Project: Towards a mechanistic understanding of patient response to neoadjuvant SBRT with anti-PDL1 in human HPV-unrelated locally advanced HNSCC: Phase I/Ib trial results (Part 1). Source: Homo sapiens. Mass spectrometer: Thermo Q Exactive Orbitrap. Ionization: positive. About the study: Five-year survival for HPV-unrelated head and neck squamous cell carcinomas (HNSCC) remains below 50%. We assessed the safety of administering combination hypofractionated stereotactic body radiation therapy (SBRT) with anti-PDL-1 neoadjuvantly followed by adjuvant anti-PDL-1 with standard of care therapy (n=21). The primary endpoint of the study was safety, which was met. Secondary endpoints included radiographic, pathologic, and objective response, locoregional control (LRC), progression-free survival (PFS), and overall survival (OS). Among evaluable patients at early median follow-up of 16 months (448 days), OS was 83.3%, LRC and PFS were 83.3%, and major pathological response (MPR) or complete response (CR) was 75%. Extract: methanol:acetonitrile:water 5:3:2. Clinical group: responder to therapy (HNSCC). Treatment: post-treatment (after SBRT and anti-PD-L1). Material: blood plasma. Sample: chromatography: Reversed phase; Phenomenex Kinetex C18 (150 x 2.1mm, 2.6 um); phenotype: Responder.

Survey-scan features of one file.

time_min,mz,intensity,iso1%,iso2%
0.62,833.822,4.8e5,52,-
0.62,105.043,4.2e5,-,-
0.62,867.816,4.1e5,-,-
0.62,420.884,3.3e6,-,-
0.62,352.897,3.0e6,-,-
0.62,488.872,2.4e6,-,-
0.62,556.859,1.9e6,-,-
0.62,624.846,1.8e6,-,-
0.62,692.833,1.7e6,-,-
0.62,760.821,1.3e6,-,-
0.62,327.015,1.3e6,-,-
0.62,828.808,1.1e6,-,-
0.62,232.896,1.0e6,-,-
0.62,422.881,9.7e5,-,-
0.62,354.894,9.2e5,-,-
0.62,490.869,7.5e5,-,-
0.62,269.993,7.0e5,-,-
0.62,558.856,5.9e5,-,-
0.62,694.831,5.5e5,-,-
0.62,462.989,4.7e5,-,-
0.62,395.002,4.5e5,-,-
0.62,762.819,4.3e5,-,-
0.62,234.893,4.0e5,-,-
0.63,104.107,2.1e7,5,-
0.63,216.922,1.2e7,2,32
0.63,219.026,2.9e6,7,7
0.63,135.003,2.4e6,5,5
0.63,134.019,1.6e6,-,-
0.63,233.001,1.1e6,-,-
0.63,284.910,1.1e6,-,-
0.63,410.855,9.1e5,-,-
0.63,148.935,7.7e5,-,-
0.63,120.003,6.7e5,-,-
0.63,478.843,6.6e5,-,-
0.63,259.027,6.6e5,-,-
0.63,361.009,6.5e5,-,-
0.63,339.027,5.4e5,-,-
0.63,172.980,5.4e5,-,-
0.63,428.996,5.1e5,-,-
0.63,412.852,5.0e5,-,-
0.63,300.004,3.8e5,-,-
0.63,203.052,7.6e7,7,1
0.63,162.112,4.4e7,8,-
0.63,184.094,9.5e6,8,-
0.63,225.034,9.2e6,6,-
0.63,90.056,6.6e6,3,-
0.63,191.040,6.4e6,5,-
0.63,383.115,6.1e6,13,3
0.63,169.058,4.7e6,5,-
0.63,244.079,2.4e6,9,-
0.63,271.039,1.8e6,8,-
0.63,165.013,1.7e6,-,-
0.63,104.993,1.6e6,-,-
0.63,164.029,1.5e6,-,-
0.63,151.048,1.1e6,-,-
0.63,148.004,8.9e5,-,-
0.63,125.021,8.5e5,-,-
0.63,150.014,7.4e5,-,-
0.63,176.103,6.1e5,-,-
0.63,214.006,5.4e5,-,-
0.63,152.032,5.2e5,-,-
0.63,342.868,5.2e5,-,-
0.63,96.922,4.6e5,-,-
0.64,114.066,3.9e7,5,-
0.64,140.068,2.1e7,5,-
0.64,129.066,1.8e7,5,-
0.64,132.077,1.2e7,-,-
0.64,74.061,1.2e7,4,-
0.64,130.050,7.9e6,5,-
0.64,136.048,7.9e6,-,-
0.64,147.076,7.6e6,6,-
0.64,148.060,2.5e6,6,-
0.64,120.066,2.3e6,-,-
0.64,261.011,2.1e6,-,-
0.64,206.894,1.5e6,-,-
0.64,318.969,1.4e6,-,-
0.64,169.986,1.3e6,-,-
0.64,156.042,1.1e6,-,-
0.64,208.891,1.0e6,-,-
0.64,320.966,1.0e6,-,-
0.64,76.076,9.3e5,-,-
0.64,192.024,8.4e5,-,-
0.64,328.998,8.4e5,-,-
0.64,102.055,7.3e5,-,-
0.64,122.027,7.3e5,-,-
0.64,365.105,6.5e5,-,-
0.64,248.999,6.3e5,-,-
0.64,263.007,5.7e5,-,-
0.64,249.107,5.2e5,-,-
0.64,106.050,5.2e5,-,-
0.64,378.925,5.1e5,-,-
0.64,376.928,5.1e5,-,-
0.64,198.085,5.0e5,-,-
0.64,159.076,4.6e5,-,-
0.64,271.964,4.5e5,-,-
0.64,145.049,4.4e5,-,-
0.64,306.957,4.4e5,-,-
0.64,266.849,4.2e5,-,-
0.64,499.033,3.9e5,-,-
0.65,83.022,2.4e6,-,-
0.65,146.117,1.2e6,-,-
0.65,138.052,7.9e5,-,-
0.65,138.055,7.7e5,-,-
0.65,160.034,7.6e5,-,-
0.65,86.097,6.1e8,5,-
0.65,118.086,7.8e7,5,-
0.65,116.071,5.0e7,5,-
0.65,72.082,2.6e7,5,-
0.65,160.133,3.7e6,6,-
0.65,70.066,2.9e6,-,-
0.65,159.028,2.4e6,-,-
0.65,87.094,2.3e6,-,-
0.65,102.128,2.1e6,-,-
0.65,139.050,8.4e5,-,-
0.65,119.016,6.7e5,-,-
0.65,234.981,6.4e5,-,-
0.65,187.057,5.8e5,-,-
0.65,247.042,5.6e5,-,-
0.65,163.053,5.3e5,-,-
0.65,259.079,4.1e5,-,-
0.66,132.102,4.1e7,7,-
0.66,204.123,1.8e7,10,-
0.66,182.081,9.5e6,9,-
0.66,150.058,5.5e6,6,-
0.66,169.035,5.5e6,6,-
0.66,137.046,4.0e6,-,-
0.66,165.054,2.7e6,-,-
0.66,144.102,2.6e6,9,-
0.66,207.162,2.5e6,-,-
0.66,130.086,2.5e6,9,-
0.66,212.999,2.5e6,-,-
0.66,136.076,2.2e6,-,-
0.66,270.958,2.2e6,-,-
0.66,133.032,1.8e6,-,-
0.66,176.066,1.2e6,-,-
0.66,226.045,1.1e6,-,-
0.66,229.154,1.1e6,-,-
0.66,291.069,9.8e5,-,-
0.66,248.976,7.7e5,-,-
0.66,192.159,7.1e5,-,-
0.66,148.097,7.1e5,-,-
0.66,123.044,7.0e5,-,-
0.66,265.203,6.8e5,-,-
0.66,158.117,6.7e5,-,-
0.66,272.955,6.3e5,-,-
0.66,215.016,6.1e5,-,-
0.66,172.977,5.7e5,-,-
0.66,186.112,5.0e5,-,-
0.66,314.123,4.4e5,-,-
0.66,267.058,3.9e5,-,-
0.66,189.069,3.8e5,-,-
0.66,350.116,1.4e7,18,4
0.66,372.098,4.0e6,19,4
0.66,172.133,1.3e6,9,-
0.66,368.127,4.9e5,21,-
0.67,636.758,6.3e6,12,1
0.67,166.086,4.7e6,11,-
0.67,82.946,2.6e6,-,-
0.67,120.081,2.4e6,13,-
0.67,658.740,1.4e6,10,-
0.67,198.862,9.9e5,-,-
0.67,394.081,9.6e5,15,-
0.67,217.104,7.7e5,-,-
0.67,84.045,7.4e5,-,-
0.67,167.013,7.2e5,-,-
0.67,148.043,6.9e5,-,-
0.67,254.823,6.0e5,-,-
0.67,241.031,6.0e5,-,-
0.67,745.872,4.7e5,-,-
0.67,729.839,4.6e5,-,-
0.67,261.130,4.3e5,-,-
0.67,188.071,4.1e5,-,-
0.67,205.097,4.0e5,-,-
0.67,727.835,3.8e5,-,-
0.67,699.865,1.0e7,18,3
0.67,80.949,7.3e6,-,-
0.67,142.948,5.9e6,-,-
0.67,164.930,4.9e6,-,-
0.67,631.803,4.6e6,12,2
0.67,323.011,1.8e6,8,-
0.67,138.906,1.2e6,-,-
0.67,196.865,1.0e6,-,-
0.67,76.040,9.2e5,-,-
0.67,222.888,9.1e5,-,-
0.67,126.022,8.0e5,-,-
0.67,136.062,7.9e5,8,-
0.67,140.903,7.8e5,-,-
0.67,84.064,6.8e5,-,-
0.67,102.067,6.6e5,-,-
0.67,256.820,6.5e5,-,-
0.67,88.076,5.0e5,-,-
0.67,198.097,4.4e5,-,-
0.67,84.081,4.2e5,-,-
0.68,614.776,2.1e6,13,-
0.68,262.907,1.0e6,-,-
0.68,646.802,6.7e5,14,-
0.70,124.897,5.4e5,-,-
0.70,126.895,5.3e5,-,-
0.70,127.039,6.3e5,-,-
0.71,98.985,8.6e6,-,-
